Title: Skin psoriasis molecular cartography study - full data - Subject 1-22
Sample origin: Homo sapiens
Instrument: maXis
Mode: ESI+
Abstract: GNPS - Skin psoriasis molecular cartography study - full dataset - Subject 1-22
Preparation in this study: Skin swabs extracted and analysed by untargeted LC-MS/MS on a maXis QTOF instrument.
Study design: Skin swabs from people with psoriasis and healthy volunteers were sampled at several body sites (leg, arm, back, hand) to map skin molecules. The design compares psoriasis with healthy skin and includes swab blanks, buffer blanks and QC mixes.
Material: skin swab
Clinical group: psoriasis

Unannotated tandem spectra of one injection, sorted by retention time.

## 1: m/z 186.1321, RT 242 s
m/e:
186.1302 181.9525 181.1259 165.1115 164.1140 163.1136 145.1050 127.0898 121.0667 99.0605
height:
100 8 33 7 11 86 9 20 8 13

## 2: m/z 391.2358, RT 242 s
m/e:
389.2520 373.2195 355.2106 336.2181 231.1241 227.1363 227.0769 203.1255 175.0903 113.1340
height:
92 100 50 35 50 53 43 48 42 40

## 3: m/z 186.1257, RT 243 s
m/e:
182.1267 181.9483 181.1263 181.0776 164.1154 163.1142 145.1053 97.0338 80.9977 77.0061
height:
8 3 42 3 11 100 8 4 3 3

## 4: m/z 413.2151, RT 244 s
m/e:
413.2167 339.1505 327.1493 327.0414 269.0719 245.0199 235.1322 229.1508 191.0293 125.0911
height:
100 15 15 13 18 14 18 14 14 16

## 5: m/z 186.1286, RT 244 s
m/e:
186.1287 181.1271 181.1023 163.9412 163.1142 145.1012 121.1034 99.0635 93.0739 93.0333
height:
84 53 7 7 100 13 7 7 7 7

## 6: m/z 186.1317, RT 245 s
m/e:
186.1292 182.1285 181.1214 165.1136 164.1163 163.1153 146.1001 145.1110 145.0799 127.0940
height:
78 4 37 5 15 100 8 11 12 9

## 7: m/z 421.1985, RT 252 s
m/e:
402.1973 401.2061 384.1858 383.1857 279.1377 251.1386 245.1396 227.1276 225.1286 133.0860
height:
55 92 59 100 70 64 50 49 59 51

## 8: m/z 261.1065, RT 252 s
m/e:
261.1102 238.0557 225.1468 219.1041 201.0063 191.1396 178.0898 177.1272 171.0142
height:
100 10 9 10 7 6 6 9 9

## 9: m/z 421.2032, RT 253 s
m/e:
402.2119 401.2067 383.1802 307.1402 280.1367 279.1302 245.1391 231.1220 227.1285 97.1069
height:
23 100 31 23 22 28 45 46 34 23

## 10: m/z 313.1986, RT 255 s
m/e:
313.1942 311.2195 277.1901 241.1533 231.1150 194.0494 179.1404 166.0225 125.0938 114.0641
height:
100 17 11 11 16 11 11 11 13 15

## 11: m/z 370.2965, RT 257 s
m/e:
370.3011 333.2639 333.1614 308.1895 302.1634 269.0420 237.1133 219.0846 165.0137 162.1177
height:
100 10 11 10 10 10 10 15 14 9

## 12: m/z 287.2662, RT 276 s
m/e:
277.1242 270.2440 243.0941 227.2187 226.2168 217.0751 155.1098 137.1315 111.1127 91.0530
height:
12 68 19 18 100 17 44 19 18 24

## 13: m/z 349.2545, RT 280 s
m/e:
349.2574 287.0776 256.1418 215.1706 207.0611 195.0695 167.0677 163.0724 157.1207 117.0895
height:
92 25 23 30 25 23 23 28 100 33

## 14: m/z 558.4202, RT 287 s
m/e:
558.4180 543.4089 542.3904 541.3985 277.0901 233.1769 177.1093 175.1355 133.0859 117.0917
height:
100 17 30 82 24 32 31 46 56 41

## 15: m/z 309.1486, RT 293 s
m/e:
293.2103 278.1254 267.1057 229.0823 207.0793 179.0840 159.0792 133.0681 99.0491 93.0320
height:
100 47 47 86 49 43 49 50 43 50

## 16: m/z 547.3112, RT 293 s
m/e:
547.3163 545.3449 530.3085 529.2953 511.2838 404.2919 387.2339 369.2284 213.1168 107.0890
height:
77 68 64 97 49 45 100 57 59 53

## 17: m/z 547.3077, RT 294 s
m/e:
529.3047 359.2091 333.1685 245.1378 227.1296 213.1108 189.1107 177.1086 157.0639 103.0777
height:
99 67 48 100 47 47 78 98 46 53

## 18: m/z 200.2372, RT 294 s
m/e:
200.2386 177.9770
height:
100 7

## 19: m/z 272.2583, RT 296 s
m/e:
272.2552 254.2429 236.2350 222.9043 212.2510 123.0842 104.0705 85.0602
height:
100 27 9 7 5 16 7 13

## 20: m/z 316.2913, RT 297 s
m/e:
298.2760 281.2635 280.2618 278.2427 263.2379 260.2416 250.2499 214.2267 123.1145 95.0832
height:
32 17 100 10 6 8 20 5 5 9

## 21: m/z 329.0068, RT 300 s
m/e:
329.0040 311.2188 295.2324 277.2065 265.2138 250.9967 218.1926 176.9876 174.9935 98.9849
height:
22 43 26 22 22 44 23 26 100 84

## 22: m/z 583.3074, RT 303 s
m/e:
583.3057 527.3656 358.3104 346.2005 273.0895 231.2509 190.1218 133.0863 129.0960 125.1019
height:
100 5 5 7 6 5 6 11 5 5

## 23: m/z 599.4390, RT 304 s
m/e:
599.4421 597.3391 597.2874 413.2597 350.2523 334.9213 291.2136 233.1698 175.1319 117.0913
height:
75 25 30 16 21 17 16 23 85 100

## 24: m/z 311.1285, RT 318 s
m/e:
311.1304 295.2289 292.2337 282.2071 257.1816 249.1805 207.1317 147.0798 142.9383 109.0688
height:
100 26 20 25 20 21 20 20 40 30

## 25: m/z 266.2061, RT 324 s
m/e:
266.2068 109.0592
height:
100 6

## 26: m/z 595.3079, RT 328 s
m/e:
595.3046 593.3268 407.1999 399.1884 311.1294 249.1876 219.1369 193.1640 185.1405 131.0718
height:
100 7 15 8 34 8 9 8 7 8

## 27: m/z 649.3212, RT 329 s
m/e:
649.3264 423.1928 382.1645 293.1708 249.1104 233.1760 231.1249 217.1420 176.1229 175.1451
height:
100 11 8 7 7 12 6 7 8 8

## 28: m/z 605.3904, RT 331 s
m/e:
605.3914 603.3606 585.3893 413.2560 412.2054 313.0139 295.2206 291.1976 225.0819 163.1087
height:
100 11 9 8 13 8 8 8 8 8

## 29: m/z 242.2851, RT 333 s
m/e:
242.2817 205.2077 200.8557 197.0079
height:
100 16 6 20

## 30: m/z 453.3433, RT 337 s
m/e:
453.3365 327.2027 285.1831 283.1941 259.2271 247.0346 221.1372 177.1147 156.1495 133.0853
height:
100 42 51 22 35 22 24 48 21 24

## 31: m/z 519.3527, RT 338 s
m/e:
519.3503 517.3267 517.2867 501.3533 499.3818 480.4784 274.2337 185.0758 184.0750 179.1395
height:
100 3 2 2 2 2 2 3 20 2

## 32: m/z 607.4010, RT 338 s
m/e:
607.4011 604.4427 569.3264 438.2159 421.2117 400.2476 399.2310 381.2243 269.1461 211.0882
height:
100 6 3 2 3 3 3 3 2 3

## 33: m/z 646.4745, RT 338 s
m/e:
646.4763 644.0040 629.4438 448.2632 259.2191 221.1445 177.1102 175.1343 135.0882 133.0854
height:
100 8 11 5 6 7 8 6 5 30

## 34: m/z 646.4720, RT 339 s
m/e:
646.4716 644.3663 629.4573 625.3344 609.3654 259.2307 257.1507 187.1164 177.1111 133.0898
height:
100 12 18 9 9 12 11 10 15 14

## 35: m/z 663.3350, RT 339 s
m/e:
663.3313 661.3925 661.3474 475.2344 437.2053 290.9093 249.1140 233.1444 227.1288 177.1103
height:
100 5 6 13 21 6 11 6 11 8

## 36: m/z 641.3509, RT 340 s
m/e:
639.3447 624.3484 623.3549 454.2536 453.2531 415.2267 397.2219 227.1281 225.0832 153.0878
height:
26 29 32 29 59 25 95 100 26 31

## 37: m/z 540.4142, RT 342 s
m/e:
540.4101 537.3295 524.3824 523.4167 523.3806 273.2027 249.1829 158.1241 157.1233 89.0610
height:
100 17 26 13 36 16 13 13 41 18

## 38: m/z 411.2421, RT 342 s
m/e:
411.2382 405.1665 321.1563 300.1367 292.1751 267.0815 205.1562 175.0179 149.0218 134.1073
height:
62 43 43 38 62 71 41 48 100 44

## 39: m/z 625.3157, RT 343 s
m/e:
625.3195 623.3386 623.0366 622.0324 540.0054 290.9251 289.9463 287.9433 269.9380 229.9293
height:
32 12 31 100 13 8 8 9 11 8

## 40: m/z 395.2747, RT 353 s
m/e:
395.2755 377.2015 359.2314 346.2128 329.2047 297.2481 233.1731 193.1574 163.0355 109.0682
height:
100 11 8 11 8 12 8 8 9 9

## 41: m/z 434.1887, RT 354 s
m/e:
429.1854 413.1696 411.1683 399.2792 393.1624 350.2352 331.2150 297.2299 269.1898 259.1620
height:
31 39 100 17 33 16 27 18 19 23

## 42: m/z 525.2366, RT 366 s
m/e:
525.2371 523.3379 446.2751 445.2932 401.2529 375.2383 251.0867 243.1600 235.0982 105.1119
height:
100 18 13 33 10 16 12 14 10 11

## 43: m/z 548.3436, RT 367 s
m/e:
531.3224 470.3996 469.3891 468.3869 452.3700 451.3602 257.2510 177.1099 145.1258 133.0845
height:
7 9 31 100 13 33 8 13 7 8

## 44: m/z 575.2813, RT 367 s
m/e:
575.2838 573.3372 455.3370 341.0662 265.1810 239.1895 219.1241 193.0504 149.0203 133.0851
height:
100 3 10 4 3 3 3 9 5 3

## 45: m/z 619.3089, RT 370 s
m/e:
619.3115 539.9994 539.3546 500.3687 499.3582 477.9969 331.9565 290.9276 287.9485 177.1111
height:
100 4 2 3 12 4 2 2 2 2

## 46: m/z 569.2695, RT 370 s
m/e:
569.2673 567.3178 490.3104 489.3093 445.2917 401.2540 251.0753 233.0746 141.1277 89.0595
height:
100 48 10 33 19 10 12 23 8 8

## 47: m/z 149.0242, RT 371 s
m/e:
149.0219 143.1031
height:
100 5

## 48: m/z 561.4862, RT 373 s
m/e:
561.4847 543.4832 422.3460 419.3951 307.2703 302.2234 291.2308 279.2346 262.2635 105.0738
height:
100 5 5 8 5 7 7 7 4 5

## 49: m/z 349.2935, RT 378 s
m/e:
349.2897 329.2742 243.2348 227.1990 207.1414 195.1224 177.1111 134.0853 133.0825 89.0619
height:
52 23 18 49 14 100 27 13 25 31

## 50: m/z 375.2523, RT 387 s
m/e:
375.2502 373.3447 317.2346 312.3019 275.0953 251.0780 227.0610 195.1256 132.1049 111.0797
height:
100 9 6 5 8 8 6 13 6 6

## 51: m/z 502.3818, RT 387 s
m/e:
486.3544 485.3470 456.2039 359.2079 291.2302 247.2034 209.1158 177.1098 165.0932 133.0929
height:
24 100 16 19 29 23 14 19 23 12

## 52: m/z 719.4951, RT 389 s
m/e:
719.4934 717.4298 716.5243 678.4442 677.4408 401.2185 383.1798 283.2606 117.0890 89.0607
height:
100 8 3 4 4 5 3 5 4 7

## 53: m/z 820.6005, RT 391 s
m/e:
820.5986 804.5607 333.0489 268.1198 257.2433 243.1569 157.0856 133.0870 117.0907 101.0599
height:
100 14 15 10 12 10 11 25 15 14

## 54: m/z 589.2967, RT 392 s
m/e:
589.2981 573.4007 469.3451 283.2587 255.0911 250.2203 232.1218 221.1347 187.0586 177.1106
height:
100 9 11 11 6 7 7 7 7 9

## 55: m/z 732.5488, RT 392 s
m/e:
732.5391 730.4491 525.2956 301.2729 283.2659 229.1411 178.1187 177.1132 133.0874 131.0715
height:
100 7 6 6 19 7 6 37 43 9

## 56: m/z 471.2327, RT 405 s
m/e:
471.2361 455.3621 392.3522 391.3357 279.2042 253.2084 239.2427 187.0370 175.1142 143.0725
height:
100 7 8 17 8 10 8 7 7 7

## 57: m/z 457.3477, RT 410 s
m/e:
457.3501 283.2520 270.2467 212.1294 209.0133 164.1069 125.0595 123.1248 95.0849 93.0713
height:
100 10 11 10 10 9 9 15 13 10

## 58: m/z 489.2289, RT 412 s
m/e:
489.2282 487.3594 429.3382 383.1412 369.1663 250.1177 249.1078 106.0742 105.0699 101.0639
height:
13 48 5 6 6 5 12 7 100 6

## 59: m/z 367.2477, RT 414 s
m/e:
367.2479 327.1895 277.1375 253.2075 249.2002 239.1834 237.1892 203.1721 142.9383 103.0518
height:
100 8 10 8 8 7 10 13 9 8

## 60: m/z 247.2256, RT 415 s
m/e:
229.1159 126.1006 124.0854 103.0759
height:
19 31 100 25

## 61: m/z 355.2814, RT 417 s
m/e:
355.2807 336.3392 332.3062 331.3012 277.2466 269.2217 255.2220 198.1575 165.1633 111.1140
height:
100 1 2 12 2 1 1 1 2 2

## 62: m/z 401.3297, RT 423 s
m/e:
399.3078 384.3121 383.3140 346.0948 265.2543 255.1123 127.1092 119.0674 105.0730 97.1011
height:
18 54 100 16 16 15 19 23 20 19

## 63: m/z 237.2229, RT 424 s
m/e:
237.2244 221.1853 180.1068 163.1520 107.0871 95.0851
height:
100 22 25 61 25 7

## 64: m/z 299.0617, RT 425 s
m/e:
299.0624 284.0252 283.0256 266.9926 265.0266 257.2659 239.2368 229.0123 225.0457 102.0909
height:
100 14 9 8 11 6 8 7 16 8

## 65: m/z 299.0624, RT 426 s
m/e:
299.0631 284.0288 283.0453 283.0273 281.0584 271.2320 256.2602 250.0182 237.1924 234.2287
height:
100 20 12 11 11 11 13 13 11 11

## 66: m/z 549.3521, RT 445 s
m/e:
549.3524 410.2047 409.1996 405.2385 311.2949 283.2638 267.0884 265.0818 186.1117 185.1150
height:
100 6 25 7 5 14 4 11 4 8

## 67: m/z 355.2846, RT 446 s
m/e:
332.3039 331.3019 314.2978 313.2939 177.1142 125.1369 117.0738 101.0418 95.0119 77.0051
height:
25 100 9 24 8 9 36 10 9 10

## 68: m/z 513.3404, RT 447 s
m/e:
513.3400 426.3378 351.2741 311.2968 277.1132 275.1115 232.0863 231.0863 155.1047 89.0640
height:
100 4 4 6 4 22 5 6 4 5

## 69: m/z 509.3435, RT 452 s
m/e:
509.3432 507.3787 507.3226 494.4111 493.4123 299.3033 283.1709 197.0764 177.1137 133.0848
height:
100 17 8 7 30 7 21 10 13 6

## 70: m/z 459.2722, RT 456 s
m/e:
459.2731 457.2928 456.3442 456.2790 332.1552 316.1609 315.1579 235.2039 185.1165 97.0652
height:
100 62 2 4 3 3 2 2 2 2

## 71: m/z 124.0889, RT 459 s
m/e:
124.4305 124.0862 124.0405
height:
2 100 11

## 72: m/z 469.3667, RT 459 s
m/e:
469.3625 467.3807 409.3423 351.2056 217.1586 206.1949 185.1283 181.1685 147.1149 87.0436
height:
100 51 69 47 41 43 76 40 60 43

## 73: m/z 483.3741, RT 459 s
m/e:
483.3748 481.3448 381.3363 334.1906 311.2922 240.2436 181.0940 126.1007 125.0951 95.0861
height:
100 66 11 11 14 10 15 10 28 13

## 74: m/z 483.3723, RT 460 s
m/e:
483.3754 481.3589 435.3756 294.2341 227.1264 215.1241 193.1219 151.0723 137.1310 125.0954
height:
100 33 6 6 25 6 7 7 6 7

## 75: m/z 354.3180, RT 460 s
m/e:
354.3190 349.3086 332.3031 331.3020 313.2872 225.1113 117.0743 113.0767 88.0773 77.0060
height:
60 9 15 100 18 9 13 12 9 9

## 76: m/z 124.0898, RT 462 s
m/e:
124.0868 124.0411 123.0923
height:
100 9 12

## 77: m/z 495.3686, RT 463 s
m/e:
495.3680 493.3384 478.3782 477.3926 437.3084 381.2830 283.2610 181.0864 175.0762 109.1007
height:
100 9 5 9 8 14 5 9 5 5

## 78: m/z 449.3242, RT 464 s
m/e:
449.3246 433.3535 415.4404 338.2749 293.1630 276.1842 261.1877 187.1568 149.0223 141.1277
height:
100 15 16 18 13 14 15 15 48 90

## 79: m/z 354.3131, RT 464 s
m/e:
354.3177 350.3111 332.3097 331.3029 314.2895 313.2938 223.2416 211.0920 123.0765 117.0753
height:
97 8 21 100 11 43 9 8 7 7

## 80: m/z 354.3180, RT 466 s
m/e:
354.3198 332.3054 331.3015 313.2950 249.2588 181.1232 127.1002 125.0817 100.0720 97.0457
height:
57 9 100 15 7 8 7 7 7 7

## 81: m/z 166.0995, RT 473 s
m/e:
166.0970 162.0027 124.0901 121.0985
height:
100 3 16 3

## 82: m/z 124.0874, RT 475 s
m/e:
124.0867 124.0400
height:
100 14

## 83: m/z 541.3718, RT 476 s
m/e:
541.3746 539.4124 539.2985 486.3660 275.1077 233.1677 209.1218 191.1052 187.0957 175.1300
height:
100 5 5 5 13 6 4 5 4 6

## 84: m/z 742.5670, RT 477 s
m/e:
742.5620 725.5488 517.3805 376.2296 313.3018 312.2986 311.2925 233.1768 215.0075 133.0871
height:
47 6 4 3 3 19 100 4 3 5

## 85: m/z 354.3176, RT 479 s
m/e:
354.3179 349.3066 332.3006 331.3027 314.2978 313.2931 284.2872 147.0821 131.0874 117.0721
height:
80 11 25 100 9 29 17 10 7 11

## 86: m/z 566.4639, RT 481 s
m/e:
566.4652 550.4379 549.4357 464.3469 333.3044 312.2980 311.2948 282.2751 233.1520 117.0995
height:
21 5 17 3 4 17 100 4 4 4

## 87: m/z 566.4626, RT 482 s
m/e:
566.4632 563.4011 550.4237 549.4319 312.2945 311.2935 310.2990 168.0384 133.0878 109.0682
height:
22 3 7 15 21 100 2 4 4 3

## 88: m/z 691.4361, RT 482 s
m/e:
691.4410 689.5344 689.4753 689.4096 506.3550 505.3461 503.3329 227.1279 209.0791 117.0863
height:
100 7 10 4 5 7 5 8 10 6

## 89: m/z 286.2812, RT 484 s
m/e:
286.2776 246.1491 201.1825 179.1788 163.1497 163.1302 151.0762 111.0793 103.0758 89.0616
height:
100 16 16 15 24 14 15 28 17 33

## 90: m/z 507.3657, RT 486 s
m/e:
507.3639 505.4312 505.3705 504.3497 449.3438 389.3005 351.1773 235.1764 184.0705 175.1341
height:
100 5 5 4 4 4 4 5 4 5

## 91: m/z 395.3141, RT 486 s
m/e:
395.3131 393.1970 393.1510 353.2841 335.1238 189.1160 169.0957 137.0595 100.0890 95.0518
height:
100 12 12 19 14 7 17 12 13 12

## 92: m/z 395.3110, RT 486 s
m/e:
395.3145 393.2219 335.1515 291.1765 233.1259 221.1109 176.1589 175.9794 157.1029 123.0651
height:
100 10 7 7 7 7 10 6 7 8

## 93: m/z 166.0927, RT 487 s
m/e:
151.0130 125.0859 124.0894
height:
33 18 100

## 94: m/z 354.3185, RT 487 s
m/e:
354.3208 349.3090 332.3064 331.3018 313.2863 251.2756 131.0903 119.0514 99.0613 93.0357
height:
81 7 19 100 14 5 11 5 5 6

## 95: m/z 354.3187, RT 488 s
m/e:
354.3160 350.3133 349.3170 332.3036 331.3018 314.2905 313.2882 113.0791 97.0992 93.0354
height:
98 4 11 20 100 7 20 6 4 4

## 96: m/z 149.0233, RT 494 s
m/e:
149.0231 121.0288
height:
100 11

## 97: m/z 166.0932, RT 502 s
m/e:
166.0957 151.0081 149.0737 148.0866 125.0871 124.0873 123.0929 109.0041
height:
100 6 5 9 15 21 7 6

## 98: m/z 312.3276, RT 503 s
m/e:
271.1627 254.2493 219.1036 155.0881 130.8554
height:
55 83 92 100 34

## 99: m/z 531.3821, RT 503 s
m/e:
529.3906 514.4733 469.3525 405.2436 311.2568 269.1317 265.0804 185.1131 175.1421 95.0866
height:
52 29 26 31 29 29 100 81 33 25

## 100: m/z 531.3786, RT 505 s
m/e:
531.3774 405.2370 392.2239 391.2157 275.1736 266.0886 265.0784 251.1839 185.1152 169.1609
height:
100 24 8 4 5 4 18 4 6 4

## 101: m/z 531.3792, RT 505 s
m/e:
531.3796 405.2261 391.2188 387.2650 266.0835 265.0762 247.0721 189.1588 185.1149 131.0679
height:
100 6 15 9 6 39 6 5 6 5

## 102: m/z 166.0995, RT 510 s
m/e:
166.0974 125.0881 125.0705 124.0881
height:
100 7 9 54

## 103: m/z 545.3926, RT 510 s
m/e:
545.3936 543.3645 525.4114 441.2930 406.2407 405.2403 265.0813 185.1153 126.0638 124.0952
height:
100 3 3 3 3 13 22 8 2 2

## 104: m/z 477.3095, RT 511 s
m/e:
477.3151 337.1556 311.3073 305.2027 208.1244 197.9964 196.9994 194.0892 176.0225 88.1124
height:
100 53 14 15 14 33 28 14 14 19

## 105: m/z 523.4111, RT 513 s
m/e:
523.4131 384.2519 383.2534 244.1059 243.0981 187.0367 169.0267 145.1241 98.9850 89.0627
height:
100 5 70 8 69 10 5 32 5 12

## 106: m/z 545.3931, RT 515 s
m/e:
545.3939 441.2950 407.2502 406.2418 405.2366 266.0888 265.0809 247.0734 185.1143
height:
100 1 1 4 20 1 17 1 6

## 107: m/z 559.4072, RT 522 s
m/e:
559.4095 557.4198 434.1053 420.2524 419.2531 405.2493 265.0791 185.1088 175.0108 149.0193
height:
100 7 7 11 9 12 14 7 5 5

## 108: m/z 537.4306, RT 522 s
m/e:
537.4238 520.3501 397.2704 383.2447 282.2758 275.1698 243.0985 145.1203 117.0899 89.0584
height:
99 12 27 12 15 18 100 28 16 15

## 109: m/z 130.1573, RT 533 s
m/e:
130.1585 88.0812
height:
100 13

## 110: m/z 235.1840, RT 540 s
m/e:
235.1812 204.1236 176.0831 86.0932
height:
100 10 6 10

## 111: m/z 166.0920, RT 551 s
m/e:
149.9245 126.0730 125.0865 125.0667 124.0874 96.0652
height:
6 7 4 13 100 6

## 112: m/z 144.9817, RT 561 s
m/e:
144.9812 131.9621 121.9649 104.0468 103.9536 103.0509 101.0652
height:
100 21 65 41 15 15 6

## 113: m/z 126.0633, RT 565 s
m/e:
126.0665 126.0242 125.4014 125.0850
height:
100 10 1 95

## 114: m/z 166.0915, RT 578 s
m/e:
148.0817 125.0835 124.0864 110.0955 85.0441 84.0810
height:
10 15 100 14 11 9

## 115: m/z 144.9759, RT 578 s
m/e:
142.9814 133.8435 131.9609 123.9636 122.1039 121.9654 104.0415 103.9530 102.0717 85.0403
height:
6 2 14 8 3 100 27 16 8 16

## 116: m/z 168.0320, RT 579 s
m/e:
152.0041 151.0104 125.0892 117.9628 109.0847
height:
41 59 100 22 36

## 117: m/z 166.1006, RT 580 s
m/e:
166.0978 149.0875 148.0912 147.0986 125.0863 125.0721 124.0854 107.0560 83.0633 82.0248
height:
100 2 4 3 6 5 26 3 4 4

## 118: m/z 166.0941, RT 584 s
m/e:
166.0981 149.0936 139.0822 125.0741 124.0887 107.0642 80.9460
height:
100 2 2 3 19 3 2

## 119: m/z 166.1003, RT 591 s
m/e:
166.0971 139.0916 125.0705 124.0877
height:
100 4 4 33
